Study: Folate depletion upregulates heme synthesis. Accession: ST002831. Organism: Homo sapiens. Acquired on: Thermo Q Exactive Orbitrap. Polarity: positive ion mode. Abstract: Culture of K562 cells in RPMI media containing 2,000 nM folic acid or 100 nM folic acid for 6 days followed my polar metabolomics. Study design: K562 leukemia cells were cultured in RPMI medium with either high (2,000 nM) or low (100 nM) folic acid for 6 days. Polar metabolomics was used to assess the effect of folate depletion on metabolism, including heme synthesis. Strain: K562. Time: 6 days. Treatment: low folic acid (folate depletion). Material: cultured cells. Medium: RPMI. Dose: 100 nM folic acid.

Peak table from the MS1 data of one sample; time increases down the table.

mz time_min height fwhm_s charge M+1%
161.092 2.87 2.5e5 13 - -
177.128 2.87 2.5e5 13 - -
268.093 2.87 2.3e5 13 - -
168.030 2.87 2.0e5 9 - -
128.071 2.90 8.4e5 19 - -
214.119 2.90 4.8e5 24 - -
283.110 2.90 4.7e5 9 - -
143.045 2.90 3.5e5 11 - -
340.078 2.90 3.2e5 13 - -
186.040 2.90 3.0e5 11 - -
286.056 2.90 2.8e5 32 - -
217.071 2.90 2.6e5 9 - -
231.069 2.90 2.3e5 15 - -
170.056 2.90 2.2e5 11 - -
74.060 2.90 1.8e5 11 - -
233.077 2.94 1.3e6 15 - -
388.088 2.94 9.5e5 19 - -
142.061 2.94 9.4e5 13 - -
296.098 2.94 8.8e5 32 - -
108.068 2.94 7.4e5 13 - -
97.076 2.94 6.6e5 11 - -
110.035 2.94 6.5e5 11 - -
292.067 2.94 4.8e5 21 - -
236.077 2.94 3.1e5 15 - -
433.146 2.94 3.0e5 13 - -
153.030 2.94 3.0e5 9 - -
195.077 2.94 2.8e5 21 - -
300.119 2.94 2.6e5 17 - -
181.061 2.94 2.4e5 11 - -
107.024 2.94 2.4e5 9 - -
202.091 2.94 2.2e5 11 - -
239.103 2.94 1.9e5 9 - -
270.061 2.98 1.4e6 24 - -
156.066 2.98 1.2e6 34 - -
174.055 2.98 8.1e5 15 - -
358.114 2.98 7.4e5 19 - -
155.076 2.98 5.5e5 13 - -
238.082 2.98 5.4e5 36 - -
156.079 2.98 4.9e5 15 - -
155.089 2.98 4.2e5 13 - -
315.032 2.98 3.9e5 15 - -
414.103 2.98 3.7e5 11 - -
297.022 2.98 3.4e5 17 - -
247.093 2.98 3.1e5 11 - -
360.129 2.98 3.1e5 13 - -
209.092 2.98 3.0e5 13 - -
277.199 2.98 3.0e5 43 - -
273.080 2.98 2.9e5 21 - -
768.553 2.98 2.8e5 21 - -
236.014 2.98 2.8e5 9 - -
107.061 2.98 2.8e5 13 - -
766.537 2.98 2.6e5 13 - -
170.081 2.98 2.4e5 11 - -
211.181 2.98 2.3e5 24 - -
125.035 3.01 1.4e6 15 - -
178.050 3.01 1.3e6 15 - -
310.104 3.01 1.2e6 17 - -
109.040 3.01 1.1e6 13 - -
180.077 3.01 9.7e5 11 - -
257.029 3.01 9.7e5 21 - -
160.032 3.01 9.7e5 13 - -
158.081 3.01 8.8e5 13 - -
601.102 3.01 6.6e5 21 - -
297.108 3.01 6.3e5 19 - -
338.108 3.01 5.6e5 41 - -
173.092 3.01 5.4e5 30 - -
191.093 3.01 5.1e5 13 - -
304.300 3.01 5.0e5 43 - -
147.077 3.01 4.2e5 17 - -
287.088 3.01 4.0e5 47 - -
210.040 3.01 3.1e5 15 - -
339.082 3.01 3.0e5 34 - -
140.034 3.01 2.9e5 15 - -
283.075 3.01 2.9e5 15 - -
158.154 3.01 2.9e5 22 - -
343.114 3.01 2.7e5 19 - -
355.114 3.01 2.6e5 24 - -
368.156 3.01 2.5e5 9 - -
747.573 3.01 2.5e5 13 - -
348.129 3.01 2.4e5 13 - -
287.124 3.01 2.3e5 19 - -
346.077 3.01 2.1e5 13 - -
129.066 3.01 1.8e5 11 - -
158.045 3.05 7.4e5 24 - -
596.147 3.05 3.3e5 17 - -
290.135 3.05 3.1e5 19 - -
178.123 3.05 3.1e5 71 - -
249.072 3.05 2.5e5 11 - -
130.159 3.05 2.3e5 32 - -
313.067 3.05 2.2e5 22 - -
216.106 3.05 1.5e5 9 - -
299.088 3.08 9.6e5 26 - -
376.088 3.08 5.7e5 34 - -
431.080 3.08 5.1e5 15 - -
357.093 3.08 4.8e5 28 - -
173.132 3.08 3.9e5 13 - -
123.092 3.08 3.4e5 11 - -
393.114 3.08 3.4e5 17 - -
394.135 3.08 3.3e5 15 - -
369.103 3.08 2.8e5 11 - -
226.035 3.08 2.3e5 11 - -
178.071 3.12 1.4e6 24 - -
258.061 3.12 1.1e6 28 - -
426.125 3.12 9.7e5 13 - -
237.087 3.12 9.2e5 21 - -
314.087 3.12 8.6e5 19 - -
285.108 3.12 6.8e5 21 - -
221.113 3.12 5.5e5 13 - -
115.050 3.12 5.4e5 9 - -
187.108 3.12 4.5e5 13 - -
409.098 3.12 3.8e5 15 - -
264.108 3.12 3.6e5 39 - -
360.093 3.12 2.6e5 30 - -
342.082 3.12 2.6e5 21 - -
282.060 3.12 2.5e5 11 - -
170.093 3.12 2.2e5 11 - -
359.109 3.12 1.8e5 17 - -
199.108 3.15 1.2e6 17 - -
272.040 3.15 1.0e6 17 - -
132.066 3.15 1.0e6 15 - -
454.156 3.15 1.0e6 15 - -
137.035 3.15 8.3e5 28 - -
140.082 3.15 5.4e5 13 - -
327.082 3.15 5.4e5 19 - -
257.113 3.15 4.7e5 19 - -
326.049 3.15 4.3e5 17 - -
208.108 3.15 3.8e5 22 - -
412.109 3.15 3.5e5 24 - -
146.981 3.15 3.0e5 17 - -
88.039 3.15 3.0e5 15 - -
118.050 3.15 2.9e5 21 - -
200.092 3.15 2.8e5 30 - -
336.093 3.15 2.8e5 26 - -
217.118 3.15 2.6e5 11 - -
327.119 3.15 2.5e5 17 - -
303.082 3.15 2.5e5 19 - -
140.034 3.15 2.3e5 13 - -
241.119 3.15 2.3e5 9 - -
339.264 3.15 2.2e5 17 - -
363.140 3.15 2.0e5 9 - -
322.077 3.15 1.6e5 11 - -
349.124 3.19 1.1e6 15 - -
276.071 3.19 1.0e6 41 - -
296.061 3.19 9.5e5 11 - -
160.061 3.19 7.8e5 45 - -
248.113 3.19 6.7e5 24 - -
144.982 3.19 6.7e5 15 - -
218.083 3.19 6.4e5 11 - -
230.102 3.19 6.1e5 32 - -
214.035 3.19 6.0e5 24 - -
319.129 3.19 4.8e5 13 - -
196.108 3.19 4.5e5 13 - -
340.114 3.19 4.1e5 19 - -
279.145 3.19 3.8e5 22 - -
160.024 3.19 3.2e5 9 - -
284.197 3.19 3.2e5 39 - -
315.119 3.19 2.9e5 39 - -
309.108 3.19 2.8e5 13 - -
339.140 3.19 2.7e5 28 - -
150.067 3.19 2.6e5 11 - -
304.067 3.19 2.5e5 17 - -
293.098 3.19 2.5e5 11 - -
384.093 3.19 2.4e5 13 - -
334.113 3.19 2.4e5 26 - -
306.082 3.19 2.2e5 13 - -
274.056 3.19 2.2e5 22 - -
309.129 3.19 2.1e5 17 - -
408.114 3.19 2.0e5 11 - -
249.185 3.19 1.9e5 13 - -
344.061 3.19 1.9e5 11 - -
187.024 3.23 1.5e6 13 - -
274.092 3.23 1.5e6 17 - -
217.035 3.23 1.2e6 13 - -
285.072 3.23 1.1e6 19 1 18
212.103 3.23 6.9e5 15 - -
175.072 3.23 6.1e5 24 - -
189.087 3.23 5.5e5 13 - -
180.087 3.23 5.1e5 13 - -
176.035 3.23 3.6e5 11 - -
356.182 3.23 3.6e5 17 - -
374.109 3.23 3.4e5 19 - -
280.103 3.23 3.2e5 17 - -
346.077 3.23 3.2e5 11 - -
236.103 3.23 2.9e5 13 - -
247.093 3.23 2.8e5 11 - -
239.016 3.23 2.6e5 9 - -
315.175 3.23 2.5e5 13 - -
95.061 3.23 2.5e5 11 - -
243.060 3.23 2.5e5 22 - -
267.061 3.23 2.4e5 17 - -
184.108 3.23 2.3e5 11 - -
282.109 3.23 2.2e5 15 - -
113.108 3.23 2.2e5 17 - -
298.056 3.23 2.2e5 22 - -
146.081 3.23 2.1e5 9 - -
255.061 3.23 2.0e5 11 - -
164.034 3.23 1.8e5 15 - -
126.055 3.26 1.0e6 13 - -
294.082 3.26 1.0e6 37 - -
116.071 3.26 7.7e5 26 - -
266.135 3.26 7.5e5 15 - -
384.150 3.26 5.9e5 22 - -
308.098 3.26 3.1e5 13 - -
169.050 3.26 3.1e5 17 - -
198.087 3.26 2.9e5 13 - -
226.082 3.26 2.7e5 11 - -
239.103 3.26 2.4e5 17 - -
153.030 3.26 2.4e5 11 - -
108.045 3.26 2.4e5 9 - -
165.066 3.26 2.2e5 13 - -
181.061 3.26 2.1e5 9 - -
213.099 3.26 2.0e5 9 - -
366.140 3.26 1.9e5 9 - -
172.133 3.26 1.8e5 9 - -
231.098 3.30 1.1e6 63 - -
194.093 3.30 1.1e6 17 - -
206.103 3.30 9.0e5 26 - -
368.136 3.30 6.6e5 9 - -
245.063 3.30 6.5e5 15 - -
350.126 3.30 6.1e5 11 - -
127.039 3.30 5.6e5 13 - -
145.097 3.30 4.9e5 11 - -
544.131 3.30 4.7e5 15 - -
126.066 3.30 4.5e5 17 - -
306.118 3.30 3.8e5 43 - -
204.051 3.30 3.4e5 17 - -
368.155 3.30 3.4e5 11 - -
298.092 3.30 2.8e5 17 - -
301.055 3.30 2.6e5 13 - -
295.093 3.30 2.0e5 9 - -
214.091 3.30 1.7e5 19 - -
107.061 3.30 1.7e5 9 - -
300.092 3.33 1.1e6 30 - -
266.114 3.33 5.9e5 15 - -
426.178 3.33 5.9e5 6 - -
356.119 3.33 4.9e5 24 - -
194.084 3.33 4.7e5 15 - -
315.130 3.33 3.3e5 19 - -
398.147 3.33 3.2e5 17 - -
361.075 3.33 3.0e5 19 - -
275.124 3.33 2.9e5 28 - -
184.085 3.33 2.8e5 11 - -
463.157 3.33 2.7e5 15 - -
267.098 3.33 2.5e5 17 - -
364.088 3.33 2.0e5 11 - -
392.136 3.37 1.3e6 11 - -
277.016 3.37 6.5e5 22 - -
457.134 3.37 6.3e5 13 - -
221.077 3.37 6.3e5 13 - -
271.064 3.37 5.9e5 19 - -
435.054 3.37 5.8e5 19 - -
511.200 3.37 4.5e5 9 - -
404.119 3.37 3.9e5 11 - -
345.080 3.37 3.5e5 13 - -
391.140 3.37 3.3e5 9 - -
237.023 3.37 2.6e5 9 - -
305.098 3.37 2.5e5 11 - -
369.060 3.37 2.5e5 9 - -
419.130 3.37 2.4e5 13 - -
185.100 3.41 1.5e6 19 - -
458.131 3.41 1.2e6 17 - -
382.188 3.41 1.1e6 15 - -
483.168 3.41 1.1e6 13 - -
189.040 3.41 1.1e6 19 - -
143.034 3.41 9.9e5 15 - -
290.092 3.41 8.7e5 11 - -
364.105 3.41 8.6e5 13 - -
340.124 3.41 8.5e5 15 - -
249.078 3.41 8.2e5 13 - -
360.129 3.41 8.1e5 17 - -
429.103 3.41 7.6e5 15 - -
294.099 3.41 7.3e5 11 - -
330.084 3.41 7.1e5 17 - -
516.099 3.41 6.9e5 19 - -
564.120 3.41 6.4e5 19 - -
231.067 3.41 6.1e5 13 - -
185.080 3.41 5.5e5 22 - -
185.158 3.41 4.2e5 6 - -
434.059 3.41 4.0e5 11 - -
171.040 3.41 3.8e5 26 - -
339.060 3.41 3.7e5 11 - -
219.098 3.41 3.7e5 39 - -
111.008 3.41 3.6e5 13 - -
176.092 3.41 3.6e5 19 - -
380.119 3.41 3.6e5 43 - -
124.040 3.41 3.3e5 34 - -
236.077 3.41 2.9e5 22 - -
344.097 3.41 2.8e5 28 - -
328.103 3.41 2.6e5 43 - -
305.025 3.41 2.4e5 13 - -
428.105 3.41 2.3e5 9 - -
382.099 3.41 2.2e5 11 - -
159.046 3.41 2.2e5 9 - -
225.048 3.44 1.4e6 15 - -
119.034 3.44 1.4e6 15 - -
148.061 3.44 1.3e6 15 - -
501.170 3.44 1.3e6 15 1 26
267.050 3.44 1.1e6 19 - -
283.043 3.44 1.0e6 17 - -
364.116 3.44 9.7e5 15 - -
245.077 3.44 9.6e5 39 - -
418.098 3.44 9.1e5 22 - -
500.174 3.44 8.4e5 13 - -
253.140 3.44 8.2e5 13 - -
185.024 3.44 7.4e5 11 - -
512.196 3.44 6.9e5 13 - -
105.055 3.44 5.9e5 15 - -
255.034 3.44 5.9e5 15 - -
411.178 3.44 5.6e5 11 - -
329.050 3.44 4.8e5 17 - -
209.092 3.44 4.6e5 24 - -
177.057 3.44 4.4e5 13 - -
220.093 3.44 4.2e5 19 - -
464.158 3.44 3.8e5 9 - -
185.076 3.44 3.5e5 9 - -
355.114 3.44 3.5e5 13 - -
129.036 3.44 3.5e5 11 - -
166.098 3.44 3.4e5 15 - -
207.098 3.44 3.0e5 11 - -
91.039 3.44 2.5e5 11 - -
239.175 3.44 2.5e5 17 - -
141.036 3.44 2.2e5 9 - -
188.100 3.44 1.6e5 11 - -
254.066 3.48 7.1e5 28 - -
173.038 3.48 7.0e5 15 - -
377.163 3.48 6.2e5 13 - -
381.087 3.48 5.6e5 13 - -
387.151 3.48 4.9e5 11 - -
219.050 3.48 4.8e5 17 - -
246.117 3.48 3.5e5 11 - -
269.113 3.48 3.3e5 43 - -
213.040 3.48 2.4e5 9 - -
122.080 3.48 2.3e5 17 - -
352.123 3.48 2.0e5 13 - -
185.104 3.51 1.0e6 13 - -
192.029 3.51 8.9e5 24 - -
259.043 3.51 7.0e5 17 - -
185.026 3.51 6.6e5 9 - -
170.093 3.51 4.8e5 15 - -
192.082 3.51 4.4e5 15 - -
201.040 3.51 3.9e5 24 - -
138.019 3.51 3.8e5 15 - -
119.061 3.51 3.4e5 13 - -
236.017 3.51 2.6e5 11 - -
254.114 3.51 2.5e5 9 - -
329.134 3.51 2.0e5 9 - -
182.009 3.55 5.4e5 15 - -
100.039 3.55 4.6e5 22 - -
704.579 3.55 1.7e5 50 - -
126.055 3.58 1.2e6 19 - -
315.130 3.58 5.0e5 11 - -
370.098 3.58 3.8e5 17 - -
298.150 3.58 3.6e5 13 - -
377.146 3.58 3.2e5 22 - -
134.060 3.58 2.5e5 15 - -
239.055 3.58 2.3e5 22 - -
315.082 3.58 2.3e5 13 - -
352.103 3.58 2.2e5 19 - -
132.066 3.58 2.1e5 9 - -
84.508 3.58 1.9e5 37 - -
113.103 3.62 1.5e6 11 - -
305.142 3.62 7.3e5 13 - -
154.014 3.62 7.0e5 34 - -
109.076 3.62 6.0e5 15 - -
227.223 3.62 5.3e5 24 - -
287.057 3.62 4.1e5 9 - -
265.130 3.62 3.5e5 30 - -
190.011 3.62 2.5e5 11 - -
129.093 3.62 1.8e5 11 - -
227.075 3.62 1.6e5 9 - -
113.084 3.66 6.8e5 9 - -
113.079 3.66 6.4e5 11 - -
273.060 3.66 4.9e5 30 - -
211.089 3.66 3.8e5 17 - -
157.078 3.66 3.4e5 13 - -
139.068 3.66 2.4e5 11 - -
141.102 3.66 1.9e5 9 - -
81.045 3.66 1.7e5 17 - -
113.077 3.69 8.3e5 15 - -
347.061 3.69 6.3e5 22 - -
156.077 3.69 4.4e5 15 - -
170.097 3.69 3.5e5 378 - -
250.119 3.69 3.1e5 17 - -
386.093 3.69 3.0e5 28 - -
208.022 3.69 2.7e5 13 - -
364.088 3.69 2.7e5 26 - -
118.123 3.69 2.6e5 11 - -
232.129 3.69 2.4e5 11 - -
193.072 3.69 1.5e5 13 - -
283.093 3.73 1.4e6 34 1 15
241.082 3.73 1.1e6 19 - -
157.061 3.73 6.8e5 15 - -
255.098 3.73 6.0e5 22 - -
392.119 3.73 5.4e5 15 - -
268.129 3.73 4.6e5 17 - -
188.019 3.73 4.3e5 24 - -
243.061 3.73 3.3e5 28 - -
405.065 3.73 2.7e5 22 - -
327.119 3.73 2.5e5 17 - -
158.154 3.73 2.4e5 48 - -
